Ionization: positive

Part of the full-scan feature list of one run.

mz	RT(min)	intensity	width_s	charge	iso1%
612.161	4.25	1.5e1	5	-	-
128.950	4.26	3.6e1	5	-	-
110.018	4.27	1.1e1	10	-	-
115.963	4.27	1.1e1	5	-	-
168.066	4.28	1.7e1	3	-	-
450.110	4.29	1.2e1	4	-	-
141.959	4.30	3.1e1	5	-	-
529.040	4.30	2.8e1	4	-	-
1837.375	4.30	2.5e1	3	-	-
646.083	4.30	1.6e1	3	-	-
597.406	4.31	4.2e1	4	-	-
1212.292	4.31	3.7e1	5	-	-
633.118	4.31	3.3e1	4	-	-
738.065	4.31	2.2e1	2	-	-
648.579	4.32	2.2e1	3	-	-
114.973	4.33	1.1e1	7	-	-
279.170	4.34	2.7e1	3	-	-
611.154	4.35	3.6e1	9	-	-
579.168	4.36	2.3e1	2	-	-
449.100	4.36	1.3e1	3	-	-
536.218	4.39	3.1e1	4	-	-
518.220	4.40	2.8e1	6	-	-
147.046	4.40	2.0e1	3	-	-
111.988	4.40	1.2e1	5	-	-
566.155	4.41	5.4e1	6	-	-
755.176	4.41	3.9e1	4	-	-
197.082	4.41	3.7e1	2	-	-
406.052	4.41	3.6e1	3	-	-
105.034	4.41	3.1e1	4	-	-
355.099	4.41	1.7e1	3	-	-
799.151	4.41	1.6e1	5	-	-
665.068	4.41	2.6e1	5	-	-
771.208	4.42	3.3e1	3	-	-
337.061	4.42	2.6e1	4	-	-
1544.407	4.43	3.0e1	2	-	-
680.103	4.43	2.7e1	4	-	-
484.234	4.43	2.2e1	4	-	-
663.133	4.43	2.0e1	4	-	-
1575.408	4.43	1.4e1	2	-	-
841.126	4.44	5.1e1	4	1	54
801.191	4.44	4.9e1	3	-	-
1411.376	4.44	4.6e1	2	-	-
1302.253	4.44	4.1e1	3	-	-
559.047	4.44	2.8e1	3	-	-
681.096	4.44	2.8e1	3	-	-
1467.303	4.44	1.4e1	3	-	-
177.058	4.45	1.3e1	3	-	-
802.181	4.46	2.6e1	4	-	-
219.105	4.46	2.5e1	2	-	-
918.366	4.46	1.1e1	6	-	-
112.014	4.46	1.8e1	8	-	-
579.171	4.47	5.1e1	3	1	26
143.965	4.49	1.0e1	3	-	-
736.734	4.50	2.4e1	3	3	112
611.161	4.51	4.1e1	12	-	-
581.146	4.51	1.4e1	6	-	-
374.234	4.52	2.1e1	3	-	-
154.993	4.52	1.5e1	4	-	-
114.971	4.52	1.3e1	3	-	-
112.960	4.52	1.1e1	6	-	-
110.018	4.52	1.1e1	10	-	-
801.222	4.53	5.1e1	4	-	-
112.018	4.53	1.4e1	9	-	-
579.162	4.55	3.6e1	8	-	-
182.990	4.55	1.1e1	7	-	-
279.169	4.56	5.4e1	2	-	-
564.360	4.56	2.7e1	3	-	-
111.983	4.57	2.0e1	9	-	-
566.153	4.57	1.3e1	6	-	-
141.958	4.58	3.6e1	11	-	-
100.508	4.58	1.1e1	3	-	-
577.150	4.59	2.9e1	14	-	-
147.047	4.59	1.4e1	3	-	-
480.234	4.59	1.3e1	3	-	-
758.195	4.60	3.5e1	4	-	-
171.993	4.60	1.3e1	7	-	-
788.206	4.61	5.1e1	5	-	-
609.186	4.61	3.2e1	3	-	-
348.178	4.62	2.7e1	3	-	-
370.243	4.63	3.1e1	5	-	-
596.166	4.63	2.4e1	4	-	-
163.133	4.63	2.4e1	3	-	-
169.980	4.64	1.2e1	4	-	-
110.017	4.65	1.3e1	4	-	-
193.085	4.66	3.5e1	3	-	-
369.111	4.66	2.5e1	3	-	-
559.158	4.66	2.3e1	3	-	-
358.140	4.67	5.0e1	3	-	-
312.127	4.67	3.2e1	3	-	-
137.061	4.67	2.4e1	3	-	-
340.081	4.68	5.1e1	3	-	-
578.155	4.68	2.0e1	4	-	-
437.989	4.68	1.7e1	3	-	-
609.189	4.69	3.7e1	4	-	-
540.241	4.69	3.0e1	3	-	-
789.197	4.70	2.1e1	4	-	-
596.161	4.71	2.8e1	6	-	-
231.974	4.71	1.1e1	3	-	-
303.050	4.72	5.3e1	2	-	-
112.016	4.72	1.6e1	12	-	-
374.999	4.72	1.4e1	3	-	-
112.960	4.72	1.2e1	5	-	-
186.960	4.75	2.9e1	9	-	-
141.959	4.76	3.4e1	7	-	-
110.021	4.76	1.5e1	6	-	-
577.158	4.77	4.7e1	6	-	-
340.083	4.77	2.3e1	3	-	-
577.150	4.79	5.0e1	8	1	39
115.970	4.79	1.3e1	3	-	-
111.986	4.79	1.7e1	6	-	-
154.998	4.79	1.2e1	7	-	-
186.962	4.83	3.4e1	7	-	-
854.140	4.85	5.4e1	4	-	-
855.147	4.85	5.0e1	4	1	57
417.173	4.85	4.3e1	2	-	-
1655.367	4.85	2.0e1	3	-	-
429.064	4.86	1.7e1	3	-	-
375.002	4.87	4.2e1	3	-	-
813.175	4.87	2.8e1	4	-	-
678.082	4.87	2.8e1	3	-	-
815.200	4.87	2.6e1	5	-	-
165.055	4.87	2.3e1	4	-	-
1601.433	4.87	1.8e1	3	-	-
820.175	4.87	1.2e1	3	-	-
811.139	4.88	1.0e1	4	-	-
1565.332	4.89	4.1e1	3	1	57
1597.330	4.89	2.6e1	4	-	-
1563.404	4.89	2.4e1	3	-	-
1511.398	4.89	2.0e1	3	-	-
158.003	4.89	1.5e1	10	-	-
115.965	4.89	1.4e1	8	-	-
211.129	4.89	1.2e1	3	-	-
825.639	4.89	1.1e1	4	-	-
797.670	4.90	4.3e1	3	-	-
565.152	4.90	2.1e1	4	-	-
195.067	4.90	1.2e1	4	-	-
1594.332	4.90	3.6e1	3	1	119
649.090	4.90	3.0e1	3	-	-
648.081	4.90	2.9e1	3	-	-
413.065	4.90	2.9e1	4	-	-
824.620	4.90	1.6e1	3	-	-
625.175	4.91	2.9e1	5	-	-
509.127	4.92	4.8e1	3	-	-
463.125	4.94	2.6e1	3	-	-
273.171	4.94	1.3e1	3	-	-
175.148	4.95	2.6e1	2	-	-
182.975	4.95	1.6e1	2	-	-
114.976	4.95	1.4e1	4	-	-
433.079	4.96	2.1e1	4	-	-
596.159	4.96	1.4e1	5	-	-
366.200	4.96	1.2e1	2	-	-
207.066	4.96	3.6e1	3	-	-
567.170	4.97	3.6e1	5	-	-
347.080	5.00	2.9e1	4	-	-
171.992	5.00	1.2e1	5	-	-
671.191	5.02	3.9e1	3	1	44
578.150	5.03	2.6e1	10	-	-
515.185	5.04	1.8e1	4	-	-
569.811	5.04	1.7e1	4	-	-
115.966	5.04	1.6e1	7	-	-
661.179	5.05	3.2e1	4	-	-
111.984	5.06	1.8e1	7	-	-
493.140	5.07	2.0e1	3	-	-
186.957	5.07	3.9e1	10	-	-
596.281	5.08	2.8e1	5	-	-
596.174	5.08	1.8e1	8	-	-
347.074	5.11	4.1e1	3	-	-
447.184	5.12	3.2e1	2	-	-
509.120	5.12	2.9e1	4	-	-
599.131	5.12	2.0e1	3	-	-
331.076	5.12	1.0e1	4	-	-
117.960	5.12	1.0e1	8	-	-
552.260	5.13	2.7e1	5	-	-
172.000	5.13	1.2e1	4	-	-
177.057	5.14	1.3e1	4	-	-
552.248	5.15	2.6e1	3	-	-
112.955	5.15	1.6e1	5	-	-
569.184	5.16	4.5e1	4	1	43
594.271	5.16	4.4e1	15	-	-
787.218	5.16	2.4e1	4	-	-
133.103	5.16	1.2e1	3	-	-
788.202	5.16	1.1e1	5	-	-
393.197	5.17	3.3e1	4	-	-
100.508	5.18	1.2e1	15	-	-
640.179	5.18	1.2e1	5	-	-
639.190	5.20	4.7e1	4	-	-
655.193	5.20	1.1e1	5	-	-
336.186	5.21	1.7e1	5	-	-
315.232	5.21	1.7e1	4	-	-
154.990	5.21	1.6e1	5	-	-
601.173	5.21	1.4e1	4	-	-
535.288	5.22	1.5e1	3	-	-
503.184	5.23	1.9e1	4	-	-
112.963	5.23	1.2e1	6	-	-
801.232	5.24	1.9e1	4	-	-
171.991	5.26	1.5e1	5	-	-
452.008	5.26	1.3e1	3	-	-
401.153	5.28	2.2e1	7	-	-
891.171	5.28	1.3e1	5	-	-
590.081	5.30	2.5e1	4	-	-
